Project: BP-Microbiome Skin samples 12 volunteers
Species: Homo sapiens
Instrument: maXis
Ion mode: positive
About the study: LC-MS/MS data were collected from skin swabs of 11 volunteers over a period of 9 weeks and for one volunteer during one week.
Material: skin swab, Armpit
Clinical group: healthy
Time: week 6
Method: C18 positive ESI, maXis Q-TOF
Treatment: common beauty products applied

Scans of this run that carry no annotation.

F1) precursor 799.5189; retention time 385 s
133.085 14
134.097 10
177.114 15
227.235 9
271.182 9
271.257 9
315.287 12
371.217 9
472.239 11
503.298 13
685.516 12
700.977 9
702.534 100
703.533 34
704.545 10
707.490 9
797.348 10
797.525 10

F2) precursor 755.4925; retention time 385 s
114.141 9
133.086 11
176.880 11
177.113 19
228.249 10
247.209 8
270.737 8
415.262 18
459.271 9
641.477 13
641.517 9
658.510 100
659.514 44
660.515 9
660.654 10
663.467 35
663.549 11
752.376 18

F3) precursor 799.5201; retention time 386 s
133.087 24
183.210 12
229.166 13
271.263 24
315.284 13
447.197 14
447.310 13
619.446 14
685.517 24
686.515 15
695.399 14
702.535 100
703.540 31
704.548 13
705.500 12
707.484 33
796.399 14
797.410 19

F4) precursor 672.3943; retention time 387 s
85.109 5
118.085 6
133.085 6
177.125 6
259.087 6
281.238 6
311.262 6
345.235 7
371.160 5
389.162 6
459.300 6
557.409 7
575.414 100
576.414 32
577.412 8
591.384 6
592.385 8
594.310 6

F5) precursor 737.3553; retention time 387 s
123.081 11
133.090 19
171.078 11
176.138 11
203.064 10
212.070 14
242.081 10
303.110 11
329.135 10
395.944 11
400.323 12
451.283 12
548.293 12
641.483 23
658.507 47
659.509 29
677.353 30
737.347 100

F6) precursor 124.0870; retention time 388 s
122.025 3
124.087 100

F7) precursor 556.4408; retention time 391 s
131.071 37
173.152 81
176.138 35
195.115 33
213.032 33
217.158 34
231.193 85
233.173 33
257.244 54
400.239 33
439.374 34
444.267 40
465.210 38
469.090 35
473.306 38
505.327 47
539.414 100
539.517 41

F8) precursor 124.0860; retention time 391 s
123.089 33
123.967 21
124.036 15
124.087 100

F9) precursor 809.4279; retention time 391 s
127.143 12
219.119 13
251.130 17
253.764 14
290.917 12
348.871 13
353.154 19
353.184 13
435.682 13
619.396 13
689.479 18
708.491 19
708.565 13
709.482 21
710.504 20
730.534 12
777.343 14
809.436 100

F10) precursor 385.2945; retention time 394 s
80.945 50
99.119 62
102.095 68
123.041 60
136.086 39
145.027 41
210.046 43
224.987 43
234.182 66
242.118 57
249.203 56
261.106 52
290.294 42
310.271 38
326.120 34
339.226 39
343.217 57
385.296 100

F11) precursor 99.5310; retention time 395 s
92.422 100

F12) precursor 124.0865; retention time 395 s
100.033 10
124.087 100
